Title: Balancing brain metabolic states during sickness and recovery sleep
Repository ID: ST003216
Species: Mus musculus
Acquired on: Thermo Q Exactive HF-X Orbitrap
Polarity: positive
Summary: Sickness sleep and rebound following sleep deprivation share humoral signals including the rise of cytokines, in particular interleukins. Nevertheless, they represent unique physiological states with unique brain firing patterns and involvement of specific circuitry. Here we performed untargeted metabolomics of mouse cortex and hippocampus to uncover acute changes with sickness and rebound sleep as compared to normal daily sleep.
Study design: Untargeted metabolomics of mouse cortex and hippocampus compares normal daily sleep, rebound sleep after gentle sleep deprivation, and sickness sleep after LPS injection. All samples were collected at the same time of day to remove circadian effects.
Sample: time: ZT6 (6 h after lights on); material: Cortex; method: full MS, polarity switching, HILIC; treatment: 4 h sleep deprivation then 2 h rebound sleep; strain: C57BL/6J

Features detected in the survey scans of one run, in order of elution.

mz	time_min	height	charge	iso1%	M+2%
685.8285	15.97	3.2e5	-	-	-
694.8468	15.97	3.2e5	-	-	-
720.7743	15.97	3.1e5	-	-	-
499.8274	15.97	3.1e5	-	-	-
822.7930	15.97	3.0e5	-	-	-
380.8740	15.99	5.8e6	1	3	-
274.9357	15.99	3.1e6	-	-	-
318.8997	15.99	2.8e6	-	-	-
486.8382	15.99	2.6e6	-	-	-
208.9384	15.99	2.0e6	-	-	-
358.9180	15.99	1.7e6	-	-	-
380.8999	15.99	1.4e6	-	-	-
424.8638	15.99	1.3e6	-	-	-
402.8819	15.99	9.6e5	-	-	-
632.8465	15.99	8.0e5	-	-	-
530.8280	15.99	7.4e5	-	-	-
716.8288	15.99	6.5e5	-	-	-
636.7919	15.99	5.7e5	-	-	-
676.8101	15.99	5.1e5	-	-	-
698.7923	15.99	4.4e5	-	-	-
590.8558	15.99	3.9e5	-	-	-
472.8271	15.99	3.6e5	-	-	-
435.8545	15.99	3.3e5	-	-	-
466.8419	15.99	3.2e5	-	-	-
296.9178	16.01	2.5e6	-	-	-
105.0423	16.01	2.4e6	-	-	-
106.9715	16.01	2.2e6	-	-	-
212.9357	16.01	1.3e6	-	-	-
252.9280	16.01	9.3e5	-	-	-
464.8824	16.01	5.4e5	-	-	-
592.8282	16.01	4.9e5	-	-	-
442.9003	16.01	4.8e5	-	-	-
601.8463	16.01	3.2e5	-	-	-
326.8988	16.01	3.0e5	-	-	-
698.7665	16.01	3.0e5	-	-	-
128.9652	16.03	1.3e6	-	-	-
128.9565	16.03	8.5e5	-	-	-
128.9428	16.03	6.6e5	-	-	-
157.0835	16.03	3.7e5	-	-	-
128.9506	16.04	8.4e5	-	-	-
356.8555	16.08	2.1e6	-	-	-
396.8480	16.08	1.4e6	-	-	-
462.8196	16.08	1.2e6	-	-	-
84.9112	16.08	8.9e5	-	-	-
94.9296	16.08	7.8e5	-	-	-
502.8122	16.08	7.4e5	-	-	-
568.7838	16.08	6.3e5	-	-	-
312.8916	16.08	6.2e5	-	-	-
408.8184	16.08	4.3e5	-	-	-
86.9086	16.08	4.2e5	-	-	-
542.8568	16.08	3.8e5	-	-	-
448.8109	16.08	3.7e5	-	-	-
440.8378	16.08	3.1e5	-	-	-
608.7763	16.08	3.1e5	-	-	-
184.9199	16.10	6.2e6	-	-	-
250.8915	16.10	5.2e6	-	-	-
290.8838	16.10	3.2e6	-	-	-
302.8544	16.10	1.0e6	-	-	-
478.7938	16.10	6.7e5	-	-	-
290.9096	16.10	6.1e5	-	-	-
342.8469	16.10	5.5e5	-	-	-
334.8735	16.10	5.5e5	-	-	-
224.9123	16.10	4.7e5	-	-	-
186.9180	16.10	4.2e5	-	-	-
518.7862	16.10	3.6e5	-	-	-
228.9096	16.10	3.6e5	-	-	-
252.8895	16.10	3.6e5	-	-	-
396.8739	16.10	3.4e5	-	-	-
374.8921	16.10	3.2e5	-	-	-
584.7579	16.10	3.2e5	-	-	-
79.9896	16.12	2.4e6	-	-	-
258.8907	16.12	2.1e6	-	-	-
306.8577	16.12	2.0e6	-	-	-
280.8726	16.12	1.5e6	-	-	-
372.8294	16.12	1.2e6	-	-	-
412.8218	16.12	9.8e5	-	-	-
494.7674	16.12	5.7e5	-	-	-
358.8208	16.12	4.5e5	-	-	-
350.8473	16.12	3.7e5	-	-	-
424.7922	16.12	3.0e5	-	-	-
200.8937	16.14	4.6e6	-	-	-
236.9088	16.14	4.1e6	-	-	-
266.8653	16.14	3.4e6	-	-	-
132.1018	16.14	2.2e6	-	-	-
322.8316	16.14	1.5e6	-	-	-
122.9454	16.14	1.3e6	-	-	-
296.8464	16.14	1.1e6	-	-	-
388.8032	16.14	9.8e5	-	-	-
428.7957	16.14	6.9e5	-	-	-
202.8918	16.14	6.8e5	-	-	-
318.8283	16.14	6.5e5	-	-	-
306.8835	16.14	4.7e5	-	-	-
328.8655	16.14	4.6e5	-	-	-
268.8634	16.14	4.2e5	-	-	-
366.8215	16.14	3.3e5	-	-	-
282.8391	16.16	3.7e6	-	-	-
80.9537	16.16	9.7e5	-	-	-
404.7771	16.16	7.3e5	-	-	-
284.8372	16.16	6.6e5	-	-	-
344.8395	16.16	5.7e5	-	-	-
334.8021	16.16	4.5e5	-	-	-
526.7151	16.16	3.4e5	-	-	-
244.8834	16.16	3.0e5	-	-	-
590.7781	16.16	2.9e5	-	-	-
274.8644	16.18	2.0e6	-	-	-
338.8055	16.18	1.3e6	-	-	-
420.7510	16.18	9.9e5	-	-	-
382.7953	16.18	5.0e5	-	-	-
476.7177	16.18	3.7e5	-	-	-
340.8037	16.18	3.3e5	-	-	-
276.8625	16.18	3.2e5	-	-	-
390.7683	16.18	3.0e5	-	-	-
216.8676	16.19	5.5e6	-	-	-
322.8575	16.19	1.2e6	-	-	-
312.8202	16.19	1.1e6	-	-	-
218.8657	16.19	1.1e6	-	-	-
260.8572	16.19	6.6e5	-	-	-
350.7759	16.19	4.9e5	-	-	-
422.8135	16.19	4.7e5	-	-	-
558.6628	16.19	3.1e5	-	-	-
422.7489	16.19	3.0e5	-	-	-
298.8131	16.21	5.1e6	-	-	-
354.7794	16.21	1.6e6	-	-	-
300.8112	16.21	1.4e6	-	-	-
356.7774	16.21	6.8e5	-	-	-
360.8132	16.21	6.6e5	-	-	-
622.7258	16.21	5.7e5	-	-	-
398.7692	16.21	5.2e5	-	-	-
146.1651	16.21	5.1e5	-	-	-
492.6915	16.21	4.8e5	-	-	-
460.7693	16.21	4.3e5	-	-	-
277.0945	16.21	3.9e5	-	-	-
574.6369	16.21	3.7e5	-	-	-
522.7698	16.21	3.6e5	-	-	-
560.7255	16.21	3.1e5	-	-	-
498.7253	16.21	3.0e5	-	-	-
162.8994	16.23	4.2e6	-	-	-
436.7249	16.23	1.1e6	-	-	-
98.9257	16.23	5.5e5	-	-	-
438.7232	16.23	4.1e5	-	-	-
660.6816	16.23	3.0e5	-	-	-
276.8312	16.27	2.7e6	-	-	-
438.7876	16.27	2.1e6	-	-	-
234.8396	16.27	1.8e6	-	-	-
140.9174	16.27	1.4e6	-	-	-
576.6996	16.27	8.3e5	1	42	58
440.7855	16.27	7.8e5	-	-	-
318.7832	16.27	5.3e5	-	-	-
478.7412	16.27	4.9e5	-	-	-
240.8735	16.27	4.8e5	-	-	-
738.6560	16.27	4.5e5	-	-	-
540.7416	16.27	4.1e5	-	-	-
554.6532	16.27	3.2e5	-	-	-
657.6776	16.27	3.0e5	-	-	-
338.8315	16.29	5.8e6	1	3	27
290.8384	16.29	5.4e6	-	-	-
370.7533	16.29	4.2e6	-	-	-
376.7872	16.29	2.7e6	1	5	43
452.6988	16.29	2.3e6	-	-	-
238.8754	16.29	2.0e6	-	-	-
372.7514	16.29	1.9e6	-	-	-
180.8714	16.29	1.9e6	-	-	-
638.6999	16.29	1.7e6	1	7	54
194.0844	16.29	1.7e6	-	-	-
414.7430	16.29	1.5e6	-	-	-
254.8807	16.29	1.3e6	-	-	-
454.6969	16.29	1.2e6	-	-	-
476.7435	16.29	1.2e6	-	-	-
538.7439	16.29	1.1e6	-	-	-
278.8293	16.29	9.4e5	-	-	-
508.6655	16.29	9.0e5	-	-	-
292.8365	16.29	8.9e5	-	-	-
590.6110	16.29	8.0e5	-	-	-
676.6556	16.29	8.0e5	1	26	64
514.6993	16.29	7.2e5	1	22	60
330.7923	16.29	6.4e5	-	-	-
416.7411	16.29	6.3e5	-	-	-
510.6636	16.29	5.3e5	-	-	-
592.6089	16.29	5.2e5	-	-	-
232.0402	16.29	4.9e5	-	-	-
374.7495	16.29	3.0e5	-	-	-
740.6538	16.29	2.9e5	-	-	-
552.6552	16.31	5.7e5	-	-	-
614.6551	16.31	4.9e5	1	22	49
778.6106	16.31	2.9e5	-	-	-
81.9878	16.33	6.2e5	-	-	-
251.0539	16.33	5.4e5	-	-	-
252.0493	16.33	5.0e5	-	-	-
198.9226	16.33	4.4e5	-	-	-
94.9232	16.33	4.2e5	-	-	-
776.6117	16.33	4.1e5	-	-	-
94.9322	16.33	3.0e5	-	-	-
130.0498	16.34	2.9e6	-	-	-
94.9313	16.36	4.7e5	-	-	-
135.1015	16.40	3.1e6	-	-	-
243.9804	16.40	8.8e5	-	-	-
390.7945	16.40	7.9e5	-	-	-
422.7164	16.40	5.2e5	-	-	-
504.6620	16.40	4.4e5	-	-	-
690.6629	16.40	3.6e5	-	-	-
